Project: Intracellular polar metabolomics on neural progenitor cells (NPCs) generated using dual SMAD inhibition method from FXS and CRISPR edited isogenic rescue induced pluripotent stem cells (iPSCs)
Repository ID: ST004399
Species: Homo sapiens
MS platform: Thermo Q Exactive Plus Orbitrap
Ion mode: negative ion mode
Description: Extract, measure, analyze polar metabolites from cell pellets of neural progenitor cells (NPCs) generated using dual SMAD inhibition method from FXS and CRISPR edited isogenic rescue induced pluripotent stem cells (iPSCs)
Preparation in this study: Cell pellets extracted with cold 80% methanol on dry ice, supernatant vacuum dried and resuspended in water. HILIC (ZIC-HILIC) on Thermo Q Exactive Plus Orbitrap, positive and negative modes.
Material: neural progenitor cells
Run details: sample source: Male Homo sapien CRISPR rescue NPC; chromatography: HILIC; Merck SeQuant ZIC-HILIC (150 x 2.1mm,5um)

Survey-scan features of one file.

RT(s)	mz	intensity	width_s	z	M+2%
183	294.179	7.0e4	105	-	-
186	147.055	1.2e5	17	-	-
186	298.157	8.1e4	156	-	-
186	95.060	8.1e4	42	-	-
188	120.995	6.3e5	138	-	-
188	125.035	5.6e5	27	-	-
188	173.046	4.9e5	19	-	-
188	119.024	4.7e5	19	-	-
188	106.980	4.4e5	141	-	-
188	241.083	3.9e5	20	1	-
188	191.057	3.9e5	33	-	-
188	210.078	3.9e5	20	-	-
188	108.038	3.7e5	106	-	-
188	158.046	3.4e5	50	-	-
188	200.093	3.3e5	20	-	-
188	185.082	3.3e5	19	-	-
188	134.071	3.1e5	14	-	-
188	158.035	2.3e5	14	-	-
188	76.003	2.3e5	14	-	-
188	188.093	2.1e5	42	-	-
188	230.104	2.0e5	6	-	-
188	169.051	2.0e5	19	-	-
188	203.093	2.0e5	86	-	-
188	147.030	2.0e5	13	-	-
188	204.088	1.8e5	20	-	-
188	205.073	1.8e5	13	-	-
188	142.040	1.8e5	14	-	-
188	126.929	1.7e5	11	-	-
188	79.956	1.7e5	35	-	-
188	115.029	1.6e5	13	-	-
188	151.061	1.6e5	17	-	-
188	117.045	1.4e5	19	-	-
188	176.082	1.3e5	20	-	-
188	217.072	1.3e5	16	-	-
188	94.040	1.2e5	13	-	-
188	128.926	1.2e5	6	-	-
188	106.036	1.2e5	10	-	-
188	100.003	1.1e5	34	-	-
188	172.051	1.1e5	17	-	-
188	137.071	1.1e5	16	-	-
188	108.032	1.1e5	22	-	-
188	180.077	1.0e5	86	-	-
188	219.088	9.6e4	14	-	-
188	144.019	9.3e4	11	-	-
188	207.088	9.3e4	6	-	-
188	160.070	9.2e4	10	-	-
188	135.038	9.0e4	10	-	-
188	206.068	9.0e4	13	-	-
188	158.054	8.7e4	16	-	-
188	190.061	8.7e4	9	-	-
188	149.071	8.5e4	7	-	-
188	153.066	8.2e4	14	-	-
188	282.111	8.1e4	17	-	-
188	195.067	8.0e4	6	-	-
188	73.016	8.0e4	9	-	-
188	270.111	7.9e4	6	-	-
188	80.010	7.9e4	9	-	-
188	186.041	7.9e4	50	-	-
188	220.084	7.6e4	4	-	-
188	234.099	7.6e4	29	-	-
188	235.073	7.5e4	7	-	-
188	92.974	7.4e4	19	-	-
188	240.100	7.2e4	19	-	-
189	97.003	1.8e5	14	-	-
189	136.014	1.1e5	20	-	-
189	170.046	1.1e5	20	-	-
189	146.046	1.1e5	9	-	-
189	137.046	1.1e5	12	-	-
189	154.061	9.2e4	13	-	-
189	176.020	9.0e4	10	-	-
189	84.019	9.0e4	9	-	-
189	355.045	1.2e5	14	1	-
189	277.060	8.3e4	17	-	-
189	352.041	7.1e4	17	-	-
191	238.128	1.3e5	107	-	-
191	157.086	8.3e4	22	-	-
191	216.052	8.0e4	11	-	-
191	411.090	7.2e4	99	-	-
192	354.052	5.8e5	14	1	5
192	208.934	2.7e5	96	-	-
192	128.927	1.9e5	13	-	-
192	197.083	1.1e5	10	-	-
192	168.049	7.7e4	6	-	-
192	74.989	7.6e4	9	-	-
192	150.041	7.4e4	9	-	-
192	106.048	7.3e4	7	-	-
192	231.088	7.2e4	37	-	-
192	280.132	7.0e4	4	-	-
193	126.931	2.6e5	7	-	-
193	126.940	2.6e5	9	-	-
193	85.945	1.4e5	10	-	-
193	162.041	1.4e5	132	-	-
193	126.981	9.3e4	11	-	-
195	312.172	1.7e5	156	-	-
195	128.937	1.5e5	10	-	-
195	170.081	1.2e5	37	-	-
195	100.984	1.1e5	175	-	-
195	144.066	9.8e4	113	-	-
196	76.003	3.0e5	6	-	-
196	158.081	1.7e5	20	-	-
196	149.035	1.2e5	88	-	-
196	115.050	1.2e5	6	-	-
196	192.077	7.5e4	6	-	-
196	122.060	7.0e4	6	-	-
198	174.022	2.5e5	80	-	-
198	188.001	1.4e5	9	-	-
198	146.027	1.1e5	16	-	-
198	139.974	1.0e5	27	-	-
199	101.023	5.7e5	7	-	-
199	340.203	9.1e4	116	-	-
201	224.094	1.8e5	12	-	-
201	201.089	1.4e5	39	-	-
201	213.078	1.3e5	37	-	-
201	172.070	1.1e5	26	-	-
201	181.051	8.4e4	10	-	-
201	229.072	7.7e4	35	-	-
201	357.062	7.7e4	33	-	-
201	225.077	7.6e4	3	-	-
201	190.061	7.5e4	6	-	-
202	176.038	7.7e5	22	1	-
202	124.990	3.4e5	13	-	-
202	238.108	2.0e5	94	-	-
202	115.014	1.2e5	6	-	-
202	136.014	1.2e5	22	-	-
202	79.029	1.0e5	6	-	-
202	137.046	9.9e4	17	-	-
202	123.030	8.6e4	6	-	-
202	96.959	7.9e4	13	-	-
202	78.958	7.7e4	17	-	-
202	149.082	7.1e4	6	-	-
203	132.867	1.1e5	50	-	-
205	220.028	5.6e5	16	1	7
205	153.981	1.9e5	14	-	-
205	140.034	1.7e5	30	-	-
205	123.901	1.4e5	116	-	-
205	114.935	1.0e5	6	-	-
205	821.574	7.7e4	13	-	-
206	117.054	2.0e5	23	-	-
206	288.909	8.1e4	30	-	-
208	101.023	6.0e5	30	-	-
208	139.003	1.1e5	144	-	-
209	248.023	1.8e5	11	1	-
209	227.104	1.2e5	26	-	-
209	92.974	8.2e4	20	-	-
209	111.044	7.0e4	46	-	-
211	76.003	2.7e5	9	-	-
211	107.036	1.6e5	10	-	-
212	115.050	1.6e5	11	-	-
212	151.061	1.3e5	20	-	-
212	93.044	1.1e5	27	-	-
212	94.040	1.1e5	13	-	-
212	104.024	1.0e5	11	-	-
212	84.044	1.0e5	16	-	-
212	272.883	9.3e4	103	-	-
212	125.071	9.1e4	7	-	-
212	73.016	8.0e4	10	-	-
212	92.032	7.9e4	16	-	-
212	155.045	7.8e4	36	-	-
214	302.172	8.4e4	37	-	-
214	94.982	8.3e4	14	-	-
214	140.071	7.9e4	13	-	-
214	103.002	7.7e4	40	-	-
214	157.013	6.9e4	12	-	-
215	87.044	7.0e5	32	-	-
215	90.026	9.9e4	49	-	-
215	197.082	7.8e4	23	-	-
215	121.059	7.0e4	36	-	-
216	203.997	1.7e5	14	-	-
216	94.976	7.4e4	6	-	-
219	220.101	7.1e4	9	-	-
221	133.991	2.6e5	16	-	-
221	105.018	9.1e4	106	-	-
221	179.034	8.7e4	55	-	-
221	122.060	8.5e4	16	-	-
221	164.034	7.8e4	10	-	-
224	150.055	7.0e5	14	-	-
224	104.024	1.3e5	11	-	-
224	100.998	1.1e5	11	-	-
224	94.040	1.0e5	16	-	-
224	165.066	1.0e5	30	-	-
224	127.039	9.9e4	155	-	-
224	149.054	9.2e4	11	-	-
224	123.066	8.1e4	11	-	-
224	155.045	7.5e4	7	-	-
224	189.089	7.4e4	9	-	-
225	132.019	2.1e5	9	-	-
225	138.055	1.9e5	22	-	-
225	155.035	1.8e5	10	-	-
225	176.046	1.6e5	87	-	-
225	148.014	1.6e5	198	-	-
225	185.046	1.5e5	69	-	-
225	212.057	1.2e5	4	-	-
225	151.061	1.2e5	16	-	-
225	218.068	1.1e5	62	-	-
225	137.046	1.1e5	9	-	-
225	115.029	1.0e5	9	-	-
225	172.051	1.0e5	23	-	-
225	189.041	9.4e4	27	-	-
225	79.029	9.3e4	16	-	-
225	190.061	9.2e4	19	-	-
